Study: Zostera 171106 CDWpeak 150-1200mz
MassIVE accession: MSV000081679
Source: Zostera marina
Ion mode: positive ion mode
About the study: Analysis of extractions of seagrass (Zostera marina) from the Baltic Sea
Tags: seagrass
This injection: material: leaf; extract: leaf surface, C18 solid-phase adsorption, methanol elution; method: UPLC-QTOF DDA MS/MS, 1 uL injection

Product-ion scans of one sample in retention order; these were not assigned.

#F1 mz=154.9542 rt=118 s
Product m/z, Relative
153.9579, 0.08
153.9955, 0.20
154.0058, 0.21
154.9691, 0.12
154.9893, 1.00
155.0295, 0.05
155.0385, 0.05
155.0439, 0.10
155.0855, 0.14
155.1525, 0.04

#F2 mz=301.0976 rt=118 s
Product m/z, Relative
172.8586, 0.26
173.8667, 0.22
215.8617, 0.21
217.8571, 1.00
230.8968, 0.26
258.8838, 0.67
262.8610, 0.82
263.8658, 0.61
267.8969, 0.31
285.1736, 0.30

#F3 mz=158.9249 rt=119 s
Product m/z, Relative
157.9680, 0.02
158.0040, 1.00
158.0963, 0.59
158.1060, 0.19
158.9588, 0.35
158.9681, 0.05
159.0086, 0.05
159.1014, 0.06
159.1113, 0.03
159.1206, 0.04

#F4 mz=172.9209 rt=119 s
Product m/z, Relative
153.9453, 0.03
154.9590, 0.04
154.9692, 0.08
155.9679, 0.07
155.9819, 0.06
157.9705, 0.04
158.0018, 1.00
158.0952, 0.03
158.9617, 0.99
159.0035, 0.04

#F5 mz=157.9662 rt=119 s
Product m/z, Relative
156.9659, 0.06
157.0441, 0.30
157.0675, 0.02
157.1065, 0.04
158.0017, 1.00
158.0499, 0.05
158.0709, 0.01
158.0966, 0.87
158.1523, 0.05

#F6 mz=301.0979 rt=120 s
Product m/z, Relative
172.8589, 0.25
173.8730, 0.23
217.8512, 0.40
217.8603, 1.00
245.8999, 0.19
258.8826, 0.21
258.8914, 0.18
261.0808, 0.19
262.8618, 0.56
263.8666, 0.83

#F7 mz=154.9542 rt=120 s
Product m/z, Relative
153.9584, 0.32
153.9961, 0.69
154.0056, 0.31
154.0997, 0.18
154.9686, 0.22
154.9784, 0.14
154.9889, 1.00
155.0637, 0.11
155.0817, 0.17
155.0890, 0.21

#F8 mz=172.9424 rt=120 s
Product m/z, Relative
154.9639, 0.12
154.9711, 0.04
155.9748, 0.06
156.9212, 0.02
156.9661, 0.04
156.9743, 0.07
157.0116, 0.02
158.0019, 1.00
158.9607, 0.69
159.0064, 0.04

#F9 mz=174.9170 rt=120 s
Product m/z, Relative
155.9770, 0.04
156.9210, 0.03
156.9675, 0.06
156.9821, 0.02
158.0018, 0.97
158.9600, 1.00
159.0061, 0.07
159.9571, 0.02
159.9672, 0.04
160.0416, 0.02

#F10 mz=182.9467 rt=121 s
Product m/z, Relative
151.9553, 0.31
153.0611, 0.19
156.0744, 0.38
159.9663, 0.47
165.0461, 0.21
165.9282, 0.37
165.9831, 0.25
166.9551, 0.71
167.0065, 1.00
181.0466, 0.24

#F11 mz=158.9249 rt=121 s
Product m/z, Relative
157.0954, 1.00

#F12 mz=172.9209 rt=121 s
Product m/z, Relative
154.9614, 0.03
154.9684, 0.04
155.9751, 0.03
156.9249, 0.01
156.9669, 0.02
156.9760, 0.03
157.0056, 0.03
158.0024, 1.00
158.1219, 0.01
158.9609, 0.61

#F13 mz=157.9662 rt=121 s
Product m/z, Relative
156.0738, 1.00

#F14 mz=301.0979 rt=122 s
Product m/z, Relative
217.8578, 1.00
218.8710, 0.25
220.8737, 0.31
258.8936, 0.34
260.8670, 0.27
261.8638, 0.26
262.8639, 0.27
263.8622, 0.53
263.8713, 0.32
283.0458, 0.26

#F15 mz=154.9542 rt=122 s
Product m/z, Relative
153.0361, 1.00

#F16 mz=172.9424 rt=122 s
Product m/z, Relative
154.9675, 0.10
154.9845, 0.04
155.9649, 0.01
155.9743, 0.02
156.9661, 0.04
158.0025, 1.00
158.1031, 0.01
158.9601, 0.75
158.9974, 0.02
159.0058, 0.04

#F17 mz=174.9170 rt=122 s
Product m/z, Relative
155.0532, 0.01
155.9688, 0.01
155.9780, 0.05
156.9204, 0.05
156.9683, 0.03
158.0027, 1.00
158.9603, 0.94
159.0058, 0.03
159.9569, 0.02
159.9689, 0.02

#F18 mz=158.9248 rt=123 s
Product m/z, Relative
155.9458, 0.82
157.1650, 1.00

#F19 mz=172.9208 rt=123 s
Product m/z, Relative
154.9051, 0.02
154.9610, 0.02
154.9701, 0.03
154.9886, 0.03
155.9771, 0.08
156.0202, 0.03
156.9257, 0.03
156.9654, 0.06
158.0028, 1.00
158.9628, 0.65

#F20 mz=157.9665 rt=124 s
Product m/z, Relative
154.0940, 1.00
154.8999, 0.69

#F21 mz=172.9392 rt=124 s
Product m/z, Relative
153.0401, 0.03
154.9686, 0.09
156.9200, 0.02
156.9634, 0.07
156.9716, 0.02
158.0027, 1.00
158.9611, 0.58
158.9927, 0.02
159.0069, 0.02
159.1236, 0.03

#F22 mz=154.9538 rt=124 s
Product m/z, Relative
153.9552, 0.08
153.9956, 1.00
154.1266, 0.10
154.9696, 0.12
154.9801, 0.13
154.9847, 0.34
154.9923, 0.44
155.0688, 0.08
155.0885, 0.59
155.1511, 0.08

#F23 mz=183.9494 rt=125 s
Product m/z, Relative
154.9601, 0.43
165.0675, 0.68
165.9202, 0.88
166.9711, 0.66
167.0088, 0.55
167.0155, 0.62
167.9780, 1.00
168.0026, 0.56
175.0478, 0.72
178.9917, 0.82

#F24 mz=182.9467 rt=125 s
Product m/z, Relative
164.1683, 0.67
165.0397, 0.57
165.0495, 0.99
165.9241, 1.00
165.9798, 0.59
166.9691, 0.78
167.0142, 0.97
169.0670, 0.91
178.9904, 0.61
180.0506, 0.53

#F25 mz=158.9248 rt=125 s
Product m/z, Relative
152.0299, 0.50
156.0806, 1.00

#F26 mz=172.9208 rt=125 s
Product m/z, Relative
152.0301, 0.01
154.9654, 0.14
155.9743, 0.09
156.9260, 0.02
156.9634, 0.03
156.9716, 0.04
158.0020, 1.00
158.9619, 0.39
159.0098, 0.04
159.1256, 0.02

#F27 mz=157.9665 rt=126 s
Product m/z, Relative
155.1481, 1.00
157.9685, 0.74

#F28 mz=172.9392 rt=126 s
Product m/z, Relative
153.9490, 0.02
154.9660, 0.05
155.9670, 0.02
155.9787, 0.05
156.9158, 0.03
156.9231, 0.03
158.0016, 1.00
158.9604, 0.67
159.0009, 0.04
169.1898, 0.03

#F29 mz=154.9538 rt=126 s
Product m/z, Relative
153.9552, 0.04
153.9959, 0.33
154.0465, 0.23
154.0609, 0.04
154.0886, 0.17
154.9681, 0.35
154.9810, 0.27
154.9904, 1.00
155.0475, 0.04
155.0878, 0.51

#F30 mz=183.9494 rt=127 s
Product m/z, Relative
152.9842, 0.41
153.9786, 1.00
154.9695, 0.81
161.1574, 0.45
165.9249, 0.41
166.0253, 0.48
166.0624, 0.83
167.0108, 0.74
168.9826, 0.73

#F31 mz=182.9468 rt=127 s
Product m/z, Relative
151.0742, 0.65
153.9583, 1.00
154.0202, 0.63
156.0036, 0.67
165.0557, 0.87
165.9176, 0.49
165.9789, 0.79
167.0094, 1.00
172.1154, 0.63
175.2267, 0.56

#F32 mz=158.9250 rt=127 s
Product m/z, Relative
152.9939, 1.00

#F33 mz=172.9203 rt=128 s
Product m/z, Relative
154.9700, 0.09
155.9640, 0.04
155.9757, 0.06
156.9301, 0.03
156.9689, 0.08
157.0081, 0.03
157.9599, 0.03
158.0018, 1.00
158.9601, 0.60
159.0070, 0.03

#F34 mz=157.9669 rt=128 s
Product m/z, Relative
156.9689, 0.02
157.0468, 0.34
157.0713, 0.02
157.1067, 0.04
158.0032, 1.00
158.0432, 0.06
158.0508, 0.08
158.0963, 0.91
158.1163, 0.02
158.1540, 0.12

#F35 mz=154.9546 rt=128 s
Product m/z, Relative
153.9933, 0.10
154.0009, 0.07
154.0759, 0.17
154.0856, 0.07
154.0928, 0.05
154.9676, 0.24
154.9898, 1.00
155.0892, 0.91
155.1155, 0.04
155.1404, 0.06

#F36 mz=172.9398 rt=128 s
Product m/z, Relative
154.0389, 0.02
154.9666, 0.07
155.9545, 0.02
155.9726, 0.06
156.9193, 0.05
156.9674, 0.03
158.0019, 1.00
158.9610, 0.53
158.9984, 0.06
165.0626, 0.02

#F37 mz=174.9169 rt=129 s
Product m/z, Relative
154.0422, 0.03
155.9756, 0.02
156.9203, 0.03
158.0020, 1.00
158.9614, 0.78
159.0079, 0.08
159.0741, 0.02

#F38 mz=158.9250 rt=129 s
Product m/z, Relative
157.0863, 1.00

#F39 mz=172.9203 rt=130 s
Product m/z, Relative
154.9676, 0.09
155.0923, 0.03
155.9722, 0.10
156.0184, 0.07
156.9293, 0.04
156.9786, 0.04
157.0805, 0.02
158.0021, 1.00
158.9609, 0.40
159.0168, 0.03

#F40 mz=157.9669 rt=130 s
Product m/z, Relative
150.9582, 0.95
154.9861, 1.00

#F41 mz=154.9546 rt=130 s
Product m/z, Relative
153.9957, 0.15
154.0504, 0.04
154.0897, 0.04
154.9604, 0.05
154.9685, 0.07
154.9910, 1.00
155.0566, 0.05
155.0861, 0.12
155.0984, 0.08
155.1155, 0.06

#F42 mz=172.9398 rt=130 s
Product m/z, Relative
154.9623, 0.06
155.9718, 0.06
156.1323, 0.03
156.9137, 0.03
156.9221, 0.02
156.9634, 0.06
158.0035, 1.00
158.9610, 0.43
159.0063, 0.04
159.0243, 0.04

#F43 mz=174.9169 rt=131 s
Product m/z, Relative
155.9759, 0.06
156.9679, 0.03
158.0020, 1.00
158.9616, 0.64
159.0011, 0.05
159.0184, 0.05
159.9677, 0.06
170.8683, 0.02

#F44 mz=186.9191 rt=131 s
Product m/z, Relative
149.9651, 0.36
152.0188, 0.18
154.9717, 0.44
154.9954, 0.19
168.0577, 0.19
170.9773, 0.22
172.0028, 0.22
172.0229, 0.19
172.9589, 1.00
172.9799, 0.83

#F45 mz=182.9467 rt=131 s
Product m/z, Relative
165.0504, 0.74
165.0580, 0.93
165.0756, 0.34
165.9213, 0.77
166.0567, 0.39
166.9780, 0.38
167.0042, 0.53
167.0119, 1.00
167.0210, 0.59
182.9507, 0.73

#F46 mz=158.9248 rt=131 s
Product m/z, Relative
150.9571, 0.96
154.0626, 1.00

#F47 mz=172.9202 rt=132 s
Product m/z, Relative
153.9671, 0.03
154.0403, 0.02
154.9646, 0.07
155.9686, 0.04
155.9778, 0.08
156.9246, 0.03
156.9724, 0.03
158.0032, 1.00
158.9618, 0.56
159.0158, 0.03

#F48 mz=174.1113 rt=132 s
Product m/z, Relative
154.0366, 0.02
154.9620, 0.05
154.9728, 0.06
155.9763, 0.06
156.9659, 0.04
158.0031, 1.00
158.9606, 0.58
159.0044, 0.04
159.1179, 0.02

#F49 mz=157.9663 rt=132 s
Product m/z, Relative
156.0160, 1.00

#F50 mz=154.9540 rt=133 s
Product m/z, Relative
153.9644, 0.16
153.9978, 0.56
154.0205, 0.12
154.0484, 0.13
154.0838, 0.20
154.9671, 0.20
154.9895, 1.00
155.0798, 0.12
155.0896, 0.41
155.1223, 0.07

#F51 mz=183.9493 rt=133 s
Product m/z, Relative
150.9810, 0.71
159.1054, 0.40
159.9701, 0.56
165.9281, 1.00
165.9935, 0.45
166.9570, 0.40
167.0154, 0.95
169.9801, 0.62
173.1233, 0.40
179.1960, 0.51

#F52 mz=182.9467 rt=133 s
Product m/z, Relative
150.9699, 0.12
150.9763, 0.18
151.0789, 0.17
151.1530, 0.14
157.1068, 0.16
157.1820, 0.21
163.9889, 0.22
165.0548, 1.00
165.9257, 0.26
167.0106, 0.90

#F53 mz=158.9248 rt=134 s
Product m/z, Relative
154.9888, 1.00

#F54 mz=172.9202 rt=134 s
Product m/z, Relative
154.0343, 0.03
154.9635, 0.06
154.9774, 0.02
154.9896, 0.07
156.9614, 0.02
156.9711, 0.05
157.9762, 0.02
158.0021, 1.00
158.9601, 0.47
159.0029, 0.06

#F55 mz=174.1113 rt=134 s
Product m/z, Relative
154.0397, 0.06
154.9592, 0.03
154.9729, 0.05
155.9739, 0.18
157.9953, 0.26
158.0033, 1.00
158.9621, 0.80
159.0011, 0.04
159.0236, 0.06
159.9664, 0.06

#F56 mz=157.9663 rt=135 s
Product m/z, Relative
152.8986, 0.72
155.9751, 1.00

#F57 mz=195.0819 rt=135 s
Product m/z, Relative
152.9587, 0.16
152.9675, 0.13
154.9685, 0.42
154.9884, 0.29
155.9725, 1.00
156.9662, 0.18
158.0016, 0.95
179.9905, 0.19

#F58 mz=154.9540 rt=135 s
Product m/z, Relative
153.9616, 0.09
153.9969, 0.33
154.0612, 0.12
154.1291, 0.10
154.9912, 1.00
155.0653, 0.11
155.0818, 0.15
155.0885, 0.16
155.0998, 0.57
155.1092, 0.36

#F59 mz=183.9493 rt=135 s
Product m/z, Relative
162.1810, 0.38
166.0569, 0.55
167.0107, 0.70
167.0194, 0.52
168.9757, 0.41
168.9906, 0.94
169.1455, 0.31
169.9734, 0.32
176.8354, 0.34
178.9917, 1.00

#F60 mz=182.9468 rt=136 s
Product m/z, Relative
158.8806, 0.54
159.9703, 0.66
160.9026, 0.45
165.0533, 1.00
165.0682, 0.36
166.0581, 0.55
166.9635, 0.72
167.0173, 0.60
169.0323, 0.34
176.1469, 0.36

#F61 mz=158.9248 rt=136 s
Product m/z, Relative
152.0658, 1.00

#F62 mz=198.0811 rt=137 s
Product m/z, Relative
155.9749, 0.14
156.9683, 0.06
158.0028, 0.36
158.9603, 1.00
159.0199, 0.02
159.9655, 0.10
178.9869, 0.02
179.9894, 0.08
183.9586, 0.02
184.0300, 0.02

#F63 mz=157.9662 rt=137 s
Product m/z, Relative
154.1488, 1.00

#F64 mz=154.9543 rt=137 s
Product m/z, Relative
154.0036, 0.20
154.0663, 0.09
154.0875, 0.11
154.1215, 0.06
154.9670, 0.12
154.9894, 1.00
155.0810, 0.14
155.0953, 0.24
155.1070, 0.50
155.1453, 0.06

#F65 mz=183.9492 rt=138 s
Product m/z, Relative
149.9872, 0.14
155.9709, 0.24
159.9691, 0.15
165.0579, 0.21
165.9250, 0.25
167.0174, 1.00
168.0478, 0.27
169.9785, 0.26
175.0827, 0.22
178.9929, 0.17

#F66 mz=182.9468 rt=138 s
Product m/z, Relative
150.9654, 0.48
153.0041, 0.63
159.9050, 0.65
162.0868, 0.61
165.1089, 0.46
165.9211, 0.94
166.9665, 0.55
167.0157, 0.70
168.0498, 0.70
178.9939, 1.00

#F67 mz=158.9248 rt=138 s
Product m/z, Relative
158.0021, 0.85
158.0947, 1.00
158.1060, 0.27
158.9574, 0.15
158.9662, 0.07
159.0058, 0.06
159.0965, 0.04
159.1044, 0.14
159.1202, 0.04
159.1496, 0.03

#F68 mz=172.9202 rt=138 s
Product m/z, Relative
153.9807, 0.03
154.0356, 0.03
154.9603, 0.05
154.9751, 0.07
154.9951, 0.04
155.9715, 0.08
156.9649, 0.06
158.0032, 1.00
158.9530, 0.20
158.9629, 0.43

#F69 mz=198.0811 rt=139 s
Product m/z, Relative
155.9681, 0.06
155.9769, 0.11
156.9665, 0.05
158.0026, 0.31
158.9608, 1.00
159.0236, 0.04
159.9668, 0.08
160.0538, 0.03
179.9902, 0.03
182.9619, 0.03

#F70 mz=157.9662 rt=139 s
Product m/z, Relative
156.9313, 0.02
157.0499, 0.10
157.0776, 0.02
157.0848, 0.02
157.0994, 0.13
157.1079, 0.06
158.0024, 1.00
158.0957, 0.75
158.1288, 0.02
158.1507, 0.07

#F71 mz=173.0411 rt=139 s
Product m/z, Relative
153.9496, 0.02
154.9593, 0.04
154.9673, 0.05
156.9176, 0.02
156.9771, 0.03
157.0567, 0.02
158.0029, 1.00
158.9613, 0.53
158.9906, 0.02
159.0063, 0.04

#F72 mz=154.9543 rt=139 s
Product m/z, Relative
152.9104, 1.00

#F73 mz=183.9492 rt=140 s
Product m/z, Relative
149.9794, 0.34
151.0651, 0.25
153.1093, 0.36
165.9263, 0.57
167.0106, 1.00
167.1421, 0.30
168.0171, 0.28
178.1223, 0.44
178.9875, 0.66
179.1259, 0.34

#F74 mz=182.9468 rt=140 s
Product m/z, Relative
154.9675, 0.37
159.9710, 0.96
165.0547, 0.78
165.9310, 0.50
165.9879, 0.37
166.0674, 0.27
167.0095, 0.27
168.9815, 1.00
169.0126, 0.40
178.1244, 1.00

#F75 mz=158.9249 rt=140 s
Product m/z, Relative
158.0021, 0.71
158.0511, 0.04
158.0968, 1.00
158.1530, 0.05
158.9628, 0.59
158.9982, 0.07
159.0847, 0.04
159.0947, 0.06
159.1047, 0.08
159.1223, 0.06

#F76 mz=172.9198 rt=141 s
Product m/z, Relative
153.9810, 0.02
154.9678, 0.04
154.9889, 0.04
155.9732, 0.04
156.0191, 0.03
156.9661, 0.06
158.0014, 1.00
158.0701, 0.03
158.9616, 0.40
159.0267, 0.03

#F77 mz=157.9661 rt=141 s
Product m/z, Relative
153.9585, 1.00

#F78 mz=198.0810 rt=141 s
Product m/z, Relative
155.9734, 0.14
156.9695, 0.11
158.0028, 0.45
158.9608, 1.00
159.0221, 0.04
159.9662, 0.05
160.0572, 0.03
179.9882, 0.04
182.9659, 0.03
183.9357, 0.02

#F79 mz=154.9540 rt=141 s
Product m/z, Relative
153.9627, 0.04
153.9873, 0.04
153.9983, 0.05
154.0499, 0.04
154.0658, 0.06
154.9630, 0.05
154.9908, 1.00
155.0638, 0.08
155.0865, 0.12
155.1287, 0.06

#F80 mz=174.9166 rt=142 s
Product m/z, Relative
155.9685, 0.07
155.9792, 0.02
156.9610, 0.02
156.9780, 0.03
158.0004, 1.00
158.0086, 0.46
158.0480, 0.02
158.0943, 0.02
158.9617, 0.62
159.9623, 0.02

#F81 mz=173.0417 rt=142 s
Product m/z, Relative
154.0401, 0.02
154.9677, 0.13
155.9719, 0.03
156.9636, 0.05
157.9758, 0.01
158.0027, 1.00
158.1094, 0.03
158.9610, 0.42
159.0024, 0.04
165.8918, 0.02

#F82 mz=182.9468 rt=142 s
Product m/z, Relative
152.9805, 0.29
157.1028, 0.25
159.9716, 0.33
163.9486, 0.22
165.0511, 0.31
165.9903, 1.00
166.9317, 0.25
166.9479, 0.23
167.0185, 0.45
167.0699, 0.23

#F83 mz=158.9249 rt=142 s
Product m/z, Relative
157.0865, 1.00

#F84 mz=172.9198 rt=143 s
Product m/z, Relative
153.9497, 0.03
154.9693, 0.12
154.9919, 0.05
155.9670, 0.03
155.9744, 0.03
158.0023, 1.00
158.9615, 0.27
158.9738, 0.03
159.0045, 0.04
159.0805, 0.03

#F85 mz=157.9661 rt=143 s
Product m/z, Relative
157.0465, 0.15
157.0651, 0.04
157.0853, 0.08
157.1013, 0.14
157.1131, 0.02
157.1305, 0.02
158.0020, 0.68
158.0383, 0.02
158.0756, 0.03
158.0967, 1.00

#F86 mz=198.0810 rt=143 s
Product m/z, Relative
155.9744, 0.12
156.9658, 0.07
158.0014, 0.39
158.9607, 1.00
159.9612, 0.06
159.9685, 0.05
179.9931, 0.07
182.9586, 0.03
183.9328, 0.04
184.0282, 0.02

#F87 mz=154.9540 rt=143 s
Product m/z, Relative
153.9966, 0.36
154.0472, 0.20
154.0930, 0.11
154.1125, 0.04
154.1175, 0.07
154.9605, 0.09
154.9864, 1.00
155.0851, 0.06
155.1460, 0.07
155.1593, 0.05

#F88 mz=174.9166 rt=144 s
Product m/z, Relative
155.9726, 0.03
156.9663, 0.04
158.0022, 1.00
158.8432, 0.02
158.9614, 0.45
159.0064, 0.04
159.0159, 0.02
159.9636, 0.03
160.0384, 0.02
161.1237, 0.03

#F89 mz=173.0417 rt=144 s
Product m/z, Relative
152.0631, 0.02
154.9658, 0.14
154.9927, 0.02
155.9767, 0.04
156.9707, 0.03
156.9767, 0.03
157.9663, 0.02
158.0018, 1.00
158.9610, 0.38
173.0413, 0.04

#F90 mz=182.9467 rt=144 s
Product m/z, Relative
152.9632, 0.38
153.0087, 0.70
158.9999, 0.35
160.8631, 0.46
165.0930, 0.60
165.9177, 0.60
178.1261, 1.00
182.9440, 0.43

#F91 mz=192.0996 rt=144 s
Product m/z, Relative
151.0334, 0.12
151.9491, 0.22
151.9750, 0.14
151.9839, 0.19
152.9589, 0.33
152.9685, 0.13
153.9618, 0.22
153.9814, 0.11
154.9678, 1.00
154.9925, 0.31

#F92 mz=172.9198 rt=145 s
Product m/z, Relative
154.0815, 0.03
154.9599, 0.04
154.9704, 0.07
155.9695, 0.06
157.0724, 0.09
158.0031, 1.00
158.9602, 0.40
159.0030, 0.06
159.0097, 0.03
162.1002, 0.03

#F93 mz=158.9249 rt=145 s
Product m/z, Relative
158.0016, 0.88
158.0426, 0.03
158.0572, 0.04
158.0960, 1.00
158.1507, 0.06
158.9605, 0.40
159.0072, 0.05
159.0798, 0.04
159.0994, 0.16
159.1164, 0.07

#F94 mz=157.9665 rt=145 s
Product m/z, Relative
155.0078, 1.00

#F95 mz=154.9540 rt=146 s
Product m/z, Relative
153.9593, 0.08
153.9906, 0.11
154.0014, 0.22
154.0670, 0.07
154.0843, 0.05
154.9689, 0.14
154.9887, 1.00
155.0569, 0.06
155.0889, 0.07
155.1221, 0.04

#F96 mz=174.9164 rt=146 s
Product m/z, Relative
151.8823, 0.02
154.1012, 0.02
155.9669, 0.03
155.9778, 0.03
156.9640, 0.05
156.9694, 0.02
158.0015, 1.00
158.9622, 0.58
159.0056, 0.07
160.9643, 0.02

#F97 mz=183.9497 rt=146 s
Product m/z, Relative
154.0899, 0.29
165.1006, 0.21
165.9149, 0.21
165.9231, 0.48
165.9919, 0.39
170.0535, 0.20
178.1266, 1.00

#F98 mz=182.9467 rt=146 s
Product m/z, Relative
153.9504, 0.27
156.9782, 0.54
157.0973, 0.26
164.0217, 0.52
165.9226, 1.00
166.9629, 0.48
167.0147, 0.90
177.0948, 0.27
178.1228, 0.62

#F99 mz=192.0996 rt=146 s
Product m/z, Relative
151.0338, 0.48
151.9790, 0.42
152.9643, 0.48
153.9623, 0.23
154.9620, 0.56
154.9684, 1.00
154.9792, 0.25
154.9896, 0.59
172.9773, 0.38

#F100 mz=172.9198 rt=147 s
Product m/z, Relative
154.0016, 0.04
154.9669, 0.04
155.9744, 0.09
156.9682, 0.05
157.0383, 0.04
157.9748, 0.08
158.0010, 1.00
158.0091, 0.31
158.9608, 0.58
159.9626, 0.06

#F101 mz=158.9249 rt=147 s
Product m/z, Relative
153.1485, 1.00

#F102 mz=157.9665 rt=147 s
Product m/z, Relative
156.9691, 0.02
157.0505, 0.06
157.0575, 0.01
157.0806, 0.14
157.0997, 0.05
158.0025, 0.94
158.0496, 0.01
158.0717, 0.01
158.0957, 1.00
158.1530, 0.07

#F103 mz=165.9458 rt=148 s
Product m/z, Relative
149.9648, 0.48
149.9884, 0.70
150.9901, 0.15
151.0255, 0.20
151.0359, 0.46
151.9666, 0.16
153.9715, 0.25
155.9759, 1.00
155.9976, 0.16

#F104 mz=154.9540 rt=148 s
Product m/z, Relative
153.9967, 0.40
154.1284, 0.10
154.1362, 0.04
154.1531, 0.08
154.9679, 0.11
154.9903, 1.00
155.0110, 0.04
155.0836, 0.21
155.1171, 0.04
155.1256, 0.05

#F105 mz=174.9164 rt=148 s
Product m/z, Relative
150.0258, 0.01
156.9200, 0.01
156.9559, 0.02
158.0040, 1.00
158.9607, 0.53
159.0041, 0.04
159.0247, 0.04
159.9602, 0.01
159.9660, 0.02
160.0594, 0.02

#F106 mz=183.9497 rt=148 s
Product m/z, Relative
155.9738, 0.44
157.8214, 0.28
163.8043, 0.35
165.0502, 0.26
165.9264, 1.00
166.0107, 0.35
167.0113, 0.51
167.0224, 0.28
168.0511, 0.27
169.9843, 0.41

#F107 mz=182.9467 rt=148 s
Product m/z, Relative
152.9798, 1.00
156.0905, 0.37
162.0487, 0.50
165.0532, 0.32
165.0987, 0.46
165.9250, 0.33
167.0078, 0.41
167.0168, 0.37
170.1246, 0.57
173.2143, 0.38

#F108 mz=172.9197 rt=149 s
Product m/z, Relative
154.0362, 0.02
154.9666, 0.07
154.9835, 0.02
155.9703, 0.05
156.0092, 0.02
156.0209, 0.02
156.9111, 0.03
158.0021, 1.00
158.9604, 0.37
172.9179, 0.02

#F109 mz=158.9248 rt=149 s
Product m/z, Relative
158.0007, 0.84
158.0958, 1.00
158.9550, 0.13
158.9619, 0.42
159.0051, 0.05
159.0110, 0.03
159.0437, 0.02
159.0520, 0.03
159.0989, 0.31
159.1158, 0.11

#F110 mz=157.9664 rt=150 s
Product m/z, Relative
156.9730, 0.01
157.0462, 0.08
157.0814, 0.14
157.0924, 0.05
157.1096, 0.05
158.0033, 0.87
158.0481, 0.03
158.0644, 0.02
158.0963, 1.00
158.1551, 0.02

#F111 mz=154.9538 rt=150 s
Product m/z, Relative
153.9545, 0.05
153.9980, 0.60
154.0829, 0.05
154.9666, 0.17
154.9874, 1.00
154.9958, 0.33
155.0640, 0.20
155.0908, 0.10
155.1103, 0.10
155.1486, 0.05

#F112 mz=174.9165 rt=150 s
Product m/z, Relative
155.9769, 0.08
158.0021, 1.00
158.9565, 0.27
158.9650, 0.37
159.0046, 0.15
159.0482, 0.05
159.0672, 0.02
159.1030, 0.05
159.9528, 0.03
159.9670, 0.06

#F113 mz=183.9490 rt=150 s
Product m/z, Relative
155.9259, 0.35
163.0177, 0.44
165.9872, 0.37
167.0087, 0.74
167.0247, 0.35
168.0466, 0.35
168.9370, 0.65
169.9805, 0.65
174.0343, 0.38
179.9930, 1.00

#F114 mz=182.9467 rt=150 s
Product m/z, Relative
155.0896, 0.34
165.9190, 0.51
166.9508, 0.40
167.0148, 1.00
169.0070, 0.27
169.1360, 0.32
176.1802, 0.26
179.9945, 0.33

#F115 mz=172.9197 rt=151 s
Product m/z, Relative
153.0133, 0.02
154.0809, 0.03
154.9639, 0.02
156.9762, 0.04
158.0023, 1.00
158.0861, 0.04
158.9591, 0.40
159.0046, 0.04
159.1029, 0.02
159.1185, 0.06

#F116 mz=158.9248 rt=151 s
Product m/z, Relative
157.9947, 0.20
158.0018, 0.55
158.0321, 0.02
158.0967, 1.00
158.9610, 0.31
158.9983, 0.02
159.0079, 0.07
159.0667, 0.03
159.0952, 0.14
159.1158, 0.16

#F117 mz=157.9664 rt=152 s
Product m/z, Relative
152.8946, 1.00
155.1333, 0.41

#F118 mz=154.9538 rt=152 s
Product m/z, Relative
151.0751, 0.34
154.9556, 1.00
